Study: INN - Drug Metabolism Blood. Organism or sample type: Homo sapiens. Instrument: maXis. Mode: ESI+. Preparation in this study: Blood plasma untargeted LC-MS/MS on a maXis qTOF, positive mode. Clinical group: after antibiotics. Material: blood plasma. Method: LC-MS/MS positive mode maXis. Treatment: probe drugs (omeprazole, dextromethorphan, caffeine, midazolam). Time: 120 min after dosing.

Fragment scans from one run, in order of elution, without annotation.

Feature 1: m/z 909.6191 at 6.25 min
abundant (above 30% of base peak): [247.167	248.170	305.978]
less abundant (5-30%): [124.088	175.041	206.149	220.038	243.116	246.904	285.004	288.007	293.220	302.828	306.983	352.802	353.800	369.219	438.205	466.362	506.364	607.520	629.530	745.391	763.462	798.644	906.456	906.731	907.532]

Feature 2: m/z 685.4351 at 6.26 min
abundant (above 30% of base peak): [685.434]
low abundance (below 5%): [685.205	685.677]

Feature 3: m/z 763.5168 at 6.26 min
abundant (above 30% of base peak): [101.072	184.075	760.588]
less abundant (5-30%): [185.076	647.573	761.593]
low abundance (below 5%): [102.074	546.634	597.442	648.573]

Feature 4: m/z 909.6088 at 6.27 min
abundant (above 30% of base peak): [124.087	247.168]
less abundant (5-30%): [94.935	197.088	218.921	226.945	244.224	248.170	280.039	284.910	284.970	305.983	346.788	409.002	528.332	550.263	573.448	577.483	601.132	603.971	638.008	643.487	742.421	742.653	748.643	763.521	821.524	865.303]

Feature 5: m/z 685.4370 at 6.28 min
abundant (above 30% of base peak): [685.438]

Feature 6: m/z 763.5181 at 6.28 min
abundant (above 30% of base peak): [101.072	184.074	760.585]
less abundant (5-30%): [185.080	253.153	647.561	760.391	761.600]
low abundance (below 5%): [102.124	707.481	761.423]

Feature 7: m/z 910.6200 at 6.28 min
abundant (above 30% of base peak): [247.168	305.981]
less abundant (5-30%): [124.088	216.917	242.846	244.018	248.169	248.186	281.984	283.020	306.979	321.038	345.029	385.266	481.188	483.045	545.002	584.475	604.584	697.976	711.086	743.363	744.277	746.414	792.577	796.623	869.302	908.492]

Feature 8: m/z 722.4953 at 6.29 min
abundant (above 30% of base peak): [685.438	686.439]
less abundant (5-30%): [551.327	607.393	663.457	664.463]
low abundance (below 5%): [687.434]

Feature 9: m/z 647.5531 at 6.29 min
abundant (above 30% of base peak): [647.563]
less abundant (5-30%): [90.975	117.960	190.908	207.105	218.926	236.954	254.832	264.276	308.819	318.845	337.154	361.193	368.161	369.353	374.889	443.953	519.266	547.400	559.787	585.974	609.424	632.630	634.642	643.347	645.411	645.499	645.596]

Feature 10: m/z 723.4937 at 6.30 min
abundant (above 30% of base peak): [685.436	686.438]
less abundant (5-30%): [607.386	663.456	687.440]
low abundance (below 5%): [664.458]

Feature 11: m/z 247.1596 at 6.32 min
abundant (above 30% of base peak): [124.088]
less abundant (5-30%): [80.947	107.066	125.088	148.091	165.117	189.117]
low abundance (below 5%): [177.128]

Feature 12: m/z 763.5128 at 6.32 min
abundant (above 30% of base peak): [101.072	184.075	760.581]
less abundant (5-30%): [102.074	185.077	338.822	647.557	648.560	707.489	761.575]
low abundance (below 5%): [649.565]

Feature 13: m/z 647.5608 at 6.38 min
abundant (above 30% of base peak): [264.274	647.557]
less abundant (5-30%): [107.968	133.049	214.083	302.009	333.821	383.131	385.227	538.677	588.555	614.616	644.431	644.607	645.293	645.448]
low abundance (below 5%): [391.301	392.300	446.709	476.950	501.319	536.638	632.624	645.144]

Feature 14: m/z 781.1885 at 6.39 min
abundant (above 30% of base peak): [184.075	781.186]
less abundant (5-30%): [167.059	299.062	355.071	357.074	358.072	371.102	372.102	373.097	431.090	445.124	446.124	447.128]
low abundance (below 5%): [223.069	224.064	225.040	285.010	300.065	356.076	359.024	360.034	429.092	506.117	521.144	647.560	663.458	723.479]

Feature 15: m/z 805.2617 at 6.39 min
abundant (above 30% of base peak): [146.982	184.076	434.111	465.240	625.530	749.489	750.508]
less abundant (5-30%): [140.083	178.008	180.132	186.076	188.933	297.143	339.197	341.964	373.088	375.747	504.109	508.732	521.391	603.534	606.562	626.530	635.429	731.294	803.174	803.546	805.256]

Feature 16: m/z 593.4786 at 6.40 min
abundant (above 30% of base peak): [593.472]
less abundant (5-30%): [163.075	192.971	245.229	258.816	281.251	281.297	307.115	308.155	309.333	310.311	317.206	321.240	328.342	337.238	344.868	361.058	367.335	383.785	425.059	427.280	435.348	466.232	559.335	578.472	590.444	591.472	591.573]

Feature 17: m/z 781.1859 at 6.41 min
abundant (above 30% of base peak): [184.075	781.188]
less abundant (5-30%): [124.089	285.009	297.081	355.070	356.074	357.071	371.107	372.104	373.102	374.097	446.126	503.116	647.552	663.459]
low abundance (below 5%): [116.080	223.067	282.053	299.078	300.056	342.024	387.983	422.967	447.121	462.301	506.100	777.565]

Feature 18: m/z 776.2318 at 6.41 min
abundant (above 30% of base peak): [184.076	223.067	355.068	371.103	429.090]
less abundant (5-30%): [185.077	207.039	225.044	281.054	282.053	285.023	299.061	341.028	356.068	373.099	431.090	433.049	445.119	446.123	447.121	503.092	503.127	647.560	648.570	649.575	728.959	741.210	774.596]

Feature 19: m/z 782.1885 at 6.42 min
abundant (above 30% of base peak): [184.075]
less abundant (5-30%): [647.563	782.188]
low abundance (below 5%): [146.983]

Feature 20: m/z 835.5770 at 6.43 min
abundant (above 30% of base peak): [184.077	651.523	652.527	775.517	776.536	832.574	833.588]
less abundant (5-30%): [117.964	146.980	208.893	247.160	266.854	302.915	452.722	462.338	584.541	629.554	633.813	636.625	647.563	650.529	748.368	767.558	776.375	776.477	776.587	783.167	810.035]

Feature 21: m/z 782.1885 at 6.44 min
abundant (above 30% of base peak): [184.074]
less abundant (5-30%): [647.557	782.189]
low abundance (below 5%): [357.076	505.100	723.495]

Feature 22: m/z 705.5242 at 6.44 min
abundant (above 30% of base peak): [551.328	607.399	663.457]
less abundant (5-30%): [80.947	82.946	223.881	281.255	302.822	327.076	374.828	383.136	430.079	439.205	440.187	445.104	473.038	495.267	496.264	523.267	552.328	608.386	647.558	664.464	691.058	702.368	702.556	703.578	705.531]

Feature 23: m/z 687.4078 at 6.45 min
abundant (above 30% of base peak): [685.436]

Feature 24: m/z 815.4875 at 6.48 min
abundant (above 30% of base peak): [184.075	812.620]
less abundant (5-30%): [185.077	647.556	648.561	813.618]
low abundance (below 5%): [649.570]

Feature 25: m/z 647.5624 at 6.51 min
abundant (above 30% of base peak): [264.271	647.561]
less abundant (5-30%): [80.945	135.001	162.916	205.082	209.106	218.921	235.169	252.272	255.070	265.276	282.278	337.107	392.319	429.373	434.377	477.396	572.353	575.422	579.422	591.998	615.602	615.646	632.640	633.635	644.616	645.437]

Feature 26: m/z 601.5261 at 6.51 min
abundant (above 30% of base peak): [601.526]
less abundant (5-30%): [82.946	90.977	149.917	182.890	231.029	242.847	249.107	266.852	281.243	299.263	303.236	313.143	321.237	346.020	361.173	365.196	367.023	405.319	434.892	436.756	459.343	473.168	539.419	562.721	563.071	595.017	599.460]

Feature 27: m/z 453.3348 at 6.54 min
abundant (above 30% of base peak): [187.039	453.335]
less abundant (5-30%): [188.045]
low abundance (below 5%): [90.975	135.006	176.032	205.048	242.849	283.257	284.873	284.956	336.702	337.236	383.852	385.980	408.403	414.278	415.240	415.361	424.965	437.414	450.435	451.202	451.323]

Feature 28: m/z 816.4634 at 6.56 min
abundant (above 30% of base peak): [184.075	647.559	812.620	813.617]
less abundant (5-30%): [125.002	185.075	648.562	814.617]
low abundance (below 5%): [648.516	649.565	759.552]

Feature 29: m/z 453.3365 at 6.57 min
abundant (above 30% of base peak): [187.039	453.338]
less abundant (5-30%): [187.088	188.045	209.081	284.816]
low abundance (below 5%): [82.943	90.977	126.102	166.120	172.978	186.820	216.926	242.847	327.078	336.802	395.435	451.287]

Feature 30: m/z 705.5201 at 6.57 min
abundant (above 30% of base peak): [80.947	551.325	663.452	702.425]
less abundant (5-30%): [82.947	160.135	246.232	254.825	342.207	361.308	366.895	431.105	495.266	511.327	564.439	607.388	632.486	641.315	647.499	647.566	648.575	664.467	701.271	701.438	702.556	703.416	703.563	705.512]

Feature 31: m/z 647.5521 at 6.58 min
abundant (above 30% of base peak): [264.271	647.559]
less abundant (5-30%): [90.975	112.040	200.927	218.924	252.267	264.207	265.278	282.289	297.332	331.105	454.750	488.355	529.271	602.614	614.622	625.158	628.504	630.662	632.630	633.641	644.628	645.309	645.404	645.436	645.488	645.543]

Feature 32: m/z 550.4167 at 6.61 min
abundant (above 30% of base peak): [97.101	105.066	131.073	186.144	187.145	189.165	197.128	207.120	209.023	209.127	235.146	251.108	261.167	270.247	297.171	299.351	333.950	381.087	415.301	437.196	459.369	497.312	516.471	516.503	529.478	547.400	547.491	548.443]

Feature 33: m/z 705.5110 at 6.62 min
abundant (above 30% of base peak): [80.948	82.946	647.558	648.555	663.447	703.558]
less abundant (5-30%): [190.906	206.877	216.920	219.048	233.222	260.256	297.085	303.862	304.811	339.200	368.774	392.276	439.207	495.264	607.399	608.432	615.469	664.451	685.546	702.431	702.560	703.320]

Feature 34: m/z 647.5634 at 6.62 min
abundant (above 30% of base peak): [264.271	647.558]
less abundant (5-30%): [81.032	101.072	194.989	252.275	274.951	282.282	283.289	283.307	287.921	309.206	334.836	361.119	414.260	421.242	509.380	511.831	529.213	606.462	632.638	643.615	644.613	645.459	645.499	645.633]
low abundance (below 5%): [187.995	265.280]

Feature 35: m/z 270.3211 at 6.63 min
abundant (above 30% of base peak): [270.322]
less abundant (5-30%): [82.948	95.015	148.972	186.224	227.178	254.244]

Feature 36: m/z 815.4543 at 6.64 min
abundant (above 30% of base peak): [184.076	647.562	812.618]
less abundant (5-30%): [648.561	649.562	812.535	813.627]

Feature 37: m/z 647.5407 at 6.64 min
abundant (above 30% of base peak): [264.272	632.636]
less abundant (5-30%): [153.028	175.038	191.980	252.260	253.285	258.152	265.277	282.283	284.908	286.828	353.181	409.015	427.831	471.240	512.339	529.092	572.522	581.236	603.636	611.428	611.499	633.647	634.525	643.607	645.445	645.503]

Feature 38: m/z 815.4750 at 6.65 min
abundant (above 30% of base peak): [184.075	647.561	812.618	813.616]
less abundant (5-30%): [648.556	649.563]
low abundance (below 5%): [104.109]

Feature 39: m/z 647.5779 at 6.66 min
abundant (above 30% of base peak): [264.269	632.631]
less abundant (5-30%): [90.978	138.908	140.905	200.871	235.964	265.273	276.975	278.796	282.281	285.296	308.816	379.252	401.188	412.750	421.232	462.789	480.675	563.267	585.278	603.612	614.619	633.560	633.638	644.523	644.615	645.479]

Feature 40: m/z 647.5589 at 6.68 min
abundant (above 30% of base peak): [264.272	647.558]
less abundant (5-30%): [118.973	175.069	206.893	259.915	282.279	341.312	585.452	614.617	614.662	616.627	632.632	644.485]
low abundance (below 5%): [265.278	288.078	343.110	363.285	364.284	369.356	424.826	565.384	586.684	603.623	606.448	607.072	633.630	645.485]

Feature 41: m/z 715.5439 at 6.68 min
abundant (above 30% of base peak): [647.555	648.554]
less abundant (5-30%): [90.981	138.906	184.069	208.885	216.024	237.080	281.048	294.935	326.947	342.165	373.081	381.301	384.757	408.027	419.224	460.485	591.355	600.251	614.395	648.782	669.413	672.383	674.989	681.544	713.381	713.578]

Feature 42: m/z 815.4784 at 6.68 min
abundant (above 30% of base peak): [184.074	647.562	648.567	812.618]
less abundant (5-30%): [813.621	813.729]
low abundance (below 5%): [213.977	672.639	759.503]

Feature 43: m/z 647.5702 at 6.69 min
abundant (above 30% of base peak): [264.273	632.641]
less abundant (5-30%): [140.908	176.066	189.086	195.092	252.269	282.105	283.283	299.964	300.871	341.299	421.229	436.947	437.351	450.039	477.167	587.554	604.630	606.441	608.901	610.501	614.637	620.751	633.634	644.415	644.608	645.441]

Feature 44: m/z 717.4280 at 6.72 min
abundant (above 30% of base peak): [647.565]
less abundant (5-30%): [80.947	90.978	122.101	184.075	247.168	301.721	306.795	322.806	371.097	389.097	400.201	403.179	409.970	414.888	437.182	439.206	461.299	474.799	497.314	616.453	635.473	647.668	648.564	649.386	649.502	663.466	671.080]

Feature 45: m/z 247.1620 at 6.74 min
abundant (above 30% of base peak): [124.088]
less abundant (5-30%): [80.948	120.886	125.090	148.072	148.095	165.101	189.114	206.143]
low abundance (below 5%): [207.144	240.879]

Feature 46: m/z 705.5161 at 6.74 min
abundant (above 30% of base peak): [80.949	647.567]
less abundant (5-30%): [82.947	147.112	148.935	184.888	224.068	302.955	342.208	355.074	369.344	371.162	402.733	437.192	466.980	495.264	551.298	552.340	593.045	604.965	615.478	644.507	648.554	660.306	663.442	702.811	703.385	705.524]

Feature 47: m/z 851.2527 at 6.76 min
abundant (above 30% of base peak): [355.073	371.102	445.123	446.126]
less abundant (5-30%): [149.046	167.054	223.069	267.002	267.999	297.084	299.065	356.070	357.068	358.074	359.029	360.031	371.061	372.109	373.106	416.061	429.097	430.096	431.094	449.129	503.117	504.106	623.382	649.574]

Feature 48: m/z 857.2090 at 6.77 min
abundant (above 30% of base peak): [855.210	857.204]
less abundant (5-30%): [184.074	204.070	225.042	264.169	270.105	282.050	284.046	297.082	319.232	345.015	355.079	356.069	358.044	362.020	371.107	373.107	433.747	507.368	647.581	711.578	774.538	788.548	794.570	797.565	812.583	854.584]

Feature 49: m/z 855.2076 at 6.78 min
abundant (above 30% of base peak): [355.074	855.209]
less abundant (5-30%): [167.064	223.062	266.018	297.092	301.066	341.027	356.074	357.074	358.070	359.032	371.103	372.102	373.113	373.898	374.101	376.079	429.082	430.100	431.090	445.117	446.129	447.121	580.127	648.597	851.251	852.244]

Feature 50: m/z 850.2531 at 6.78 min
abundant (above 30% of base peak): [267.000	281.051	299.065	355.072	356.074	357.070	371.105	373.097	445.114]
less abundant (5-30%): [184.891	207.029	223.071	225.045	239.094	285.013	286.013	359.030	360.029	361.026	372.104	374.109	429.102	446.119	447.113	503.124	577.141	578.115	850.249]

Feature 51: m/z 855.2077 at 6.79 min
abundant (above 30% of base peak): [371.105	855.204]
less abundant (5-30%): [167.053	209.010	223.068	281.050	282.049	297.081	300.061	301.063	341.020	343.014	355.074	356.046	356.096	357.067	359.028	360.025	372.102	373.101	429.084	430.086	431.090	432.079	446.118	447.118	647.545	685.839]
